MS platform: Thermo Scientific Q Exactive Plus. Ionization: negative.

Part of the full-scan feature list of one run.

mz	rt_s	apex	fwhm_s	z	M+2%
405.2860	832	2.9e5	3	1	-
339.1399	832	1.1e5	3	-	-
80.0118	832	1.1e5	8	-	-
342.2654	832	1.1e5	3	-	-
249.1499	832	9.6e4	3	-	-
853.2325	832	9.4e4	4	-	-
789.1934	832	8.8e4	4	-	-
401.0911	832	8.7e4	3	-	-
917.2484	833	9.7e4	4	-	-
475.3429	833	5.8e5	2	1	-
462.1807	834	1.9e5	4	1	10
563.3437	834	1.3e5	2	1	-
507.2732	834	1.2e5	7	1	-
365.9933	834	7.5e4	21	-	-
353.2125	834	3.6e5	3	-	-
613.3593	834	8.3e4	3	-	-
356.1868	835	1.7e5	2	1	-
569.3330	836	1.4e5	3	-	-
384.2758	836	5.2e5	3	1	-
406.2578	836	4.2e5	4	1	-
692.3866	836	3.7e5	3	1	8
435.2342	836	3.5e5	4	1	-
365.2698	836	2.2e5	3	1	-
279.1640	836	1.0e5	5	-	-
146.9660	836	9.0e4	7	-	-
670.3658	836	8.1e4	3	-	-
621.5076	837	8.4e5	3	1	10
345.2648	837	8.1e5	3	1	-
335.2361	837	7.6e5	3	1	27
399.1843	837	3.6e5	3	1	-
413.0947	837	2.2e5	3	1	-
525.3074	837	2.1e5	3	1	-
474.2452	837	2.0e5	4	1	-
907.6891	837	1.6e5	3	1	-
689.4950	837	1.6e5	3	1	-
386.2918	837	1.5e5	3	-	-
357.2184	837	1.2e5	3	-	-
721.3633	837	8.4e4	3	-	-
643.3463	837	7.7e4	3	-	-
478.2944	837	7.5e4	5	-	-
727.4125	838	2.8e5	3	1	12
483.2424	838	6.0e5	5	1	-
433.2959	838	1.2e5	3	1	-
389.2699	839	6.7e5	2	1	-
481.2809	839	3.6e5	2	1	-
537.3283	839	2.7e5	3	1	6
576.3393	839	1.3e5	3	1	-
463.2913	839	4.8e5	2	1	-
502.3025	839	1.8e5	2	1	-
173.9785	839	1.7e5	14	-	-
453.2625	839	1.0e5	11	-	-
324.2181	840	3.1e5	2	1	-
342.2650	840	1.9e5	2	1	-
479.3012	840	1.3e5	2	-	-
677.5240	840	1.2e5	37	-	-
269.2124	840	9.3e4	2	-	-
202.9085	841	7.4e4	13	-	-
437.2545	841	4.4e5	3	1	-
368.2806	842	7.4e5	2	1	-
563.3436	842	4.8e5	3	1	6
480.3095	842	1.8e5	4	1	-
407.2918	842	1.5e5	3	1	8
602.3547	842	1.3e5	4	1	-
309.1743	842	7.9e5	6	1	-
84.9907	842	7.7e5	15	1	-
151.9966	842	3.0e5	9	1	-
180.9733	842	2.2e5	14	-	-
248.9607	842	1.9e5	13	-	-
287.9716	842	1.8e5	13	1	-
219.9841	842	1.7e5	13	-	-
326.9825	842	1.4e5	13	-	-
185.9497	842	1.1e5	14	-	-
355.9586	842	1.0e5	13	-	-
316.9477	842	9.5e4	13	-	-
312.1723	843	2.6e5	14	-	-
479.3378	843	1.5e5	3	1	-
258.9950	843	1.2e5	14	-	-
326.2339	844	2.7e5	3	1	-
451.3279	844	1.2e5	3	1	-
297.2437	844	5.0e5	3	1	-
463.2914	844	4.7e5	3	1	-
502.3026	844	2.0e5	3	1	-
393.2286	845	3.8e5	2	1	-
152.9782	846	2.1e5	14	-	-
744.5634	846	1.4e5	13	1	-
653.3755	847	9.8e5	3	1	9
692.3865	847	3.3e5	2	1	-
212.9373	847	1.5e5	23	-	-
721.3630	847	1.1e5	3	1	-
326.2339	848	2.9e5	3	1	-
563.3439	848	1.0e5	3	1	-
298.0059	848	1.6e5	14	-	-
568.3621	848	1.6e5	6	1	8
349.2023	849	6.2e5	3	1	-
386.2373	849	1.1e5	6	1	-
327.2907	849	7.6e4	3	-	-
220.1471	849	4.9e5	3	1	-
325.2751	849	1.1e5	3	1	-
375.2754	850	1.1e5	3	-	-
271.2281	851	5.2e5	3	1	-
447.0642	851	2.9e5	3	1	25
173.9263	851	1.3e5	23	-	-
84.0078	851	1.2e5	3	-	-
419.3016	851	8.2e4	4	-	-
369.2436	851	7.9e4	2	-	-
721.3629	852	6.9e5	4	1	8
670.3657	852	3.6e5	4	1	8
760.3958	852	2.8e5	4	1	12
607.3690	852	2.8e5	4	1	12
799.4080	852	1.1e5	7	-	-
356.2808	852	1.0e5	3	1	-
789.3735	852	9.1e4	4	1	-
373.1634	852	5.0e5	3	1	3
913.6064	852	2.4e5	3	1	-
643.3468	852	2.1e5	4	1	31
351.1816	852	1.1e5	3	-	-
378.1925	852	1.1e5	3	-	-
507.3695	852	1.0e5	5	1	-
725.3063	852	1.0e5	4	1	-
412.1744	853	1.5e5	3	1	-
477.3435	854	4.3e5	3	1	-
516.3545	854	1.7e5	3	1	-
327.2907	854	1.3e5	3	1	-
377.2731	854	1.4e5	128	-	-
425.3388	854	8.5e4	3	1	-
523.3642	855	7.6e4	3	1	-
583.3491	855	1.0e5	2	1	-
483.2731	856	3.6e5	7	1	5
403.2855	856	2.1e5	3	1	-
191.0076	856	4.2e5	34	-	-
287.9716	856	1.5e5	17	-	-
313.2751	857	4.0e5	3	1	-
464.3147	857	2.7e5	4	1	-
521.3332	857	1.5e5	3	1	-
539.3228	857	8.9e4	2	1	-
560.3443	857	8.0e4	3	1	-
356.1869	857	2.0e5	2	1	-
760.3959	858	2.6e5	3	1	14
670.3657	858	1.9e5	3	1	9
799.4081	858	1.3e5	3	1	-
607.3688	858	1.2e5	3	1	-
789.3736	858	9.4e4	3	1	-
721.3629	858	5.1e5	3	1	11
643.3467	858	1.5e5	3	1	29
312.2546	858	1.4e5	3	1	-
524.2997	858	7.8e4	5	1	-
495.2955	859	8.7e4	2	1	-
106.0411	860	2.1e5	2	-	-
497.2583	860	1.8e5	6	1	-
606.2417	860	1.2e5	2	1	19
326.9825	861	1.2e5	17	1	-
258.9950	861	1.3e5	17	-	-
451.2703	863	1.3e5	3	1	-
344.2808	863	1.2e5	3	1	-
439.2855	863	7.6e4	3	1	-
537.4166	864	7.9e4	4	1	-
351.2031	864	5.9e5	2	1	7
298.0059	864	1.8e5	17	-	-
390.2141	864	9.1e4	3	1	-
305.1975	864	9.0e4	3	-	-
151.9966	865	2.7e5	48	-	-
547.3493	865	2.1e5	3	1	-
173.9786	865	1.6e5	18	1	-
586.3602	865	9.9e4	3	1	-
271.2282	865	6.2e5	3	1	-
555.2846	865	9.9e4	7	1	-
623.4166	866	3.5e5	2	1	10
582.5105	868	7.3e5	17	1	9
407.2441	868	1.4e5	3	1	-
696.3016	868	1.2e5	5	1	-
674.3195	868	1.4e5	5	1	9
84.9908	869	6.7e5	4	-	-
124.0016	870	8.3e5	34	-	-
591.3097	870	7.8e4	5	-	-
157.0255	870	7.8e4	41	-	-
621.5213	870	5.6e5	16	1	10
116.9210	870	4.3e5	4	-	-
101.9338	870	3.5e5	4	-	-
327.1271	870	3.2e5	2	1	-
270.9428	870	2.6e5	7	1	-
599.5009	870	2.2e5	3	1	7
611.2850	870	1.8e5	6	1	-
346.1010	870	1.7e5	2	-	-
132.8679	870	1.6e5	3	-	-
572.4818	870	1.5e5	3	1	29
395.1406	870	1.1e5	3	1	-
134.8652	870	9.3e4	3	-	-
224.9373	870	8.8e4	8	-	-
102.9320	870	8.6e4	3	-	-
653.3756	871	1.3e5	4	1	8
395.2203	871	1.1e5	2	-	-
512.3232	871	7.6e4	3	1	-
487.1135	871	1.7e5	2	1	-
526.1244	871	1.7e5	2	1	18
327.2907	873	9.2e4	2	-	-
370.2965	873	2.2e5	3	1	-
740.4386	873	8.0e4	3	1	-
106.0411	874	4.7e5	2	-	-
353.2006	876	3.7e5	6	1	4
163.1128	876	9.8e4	2	-	-
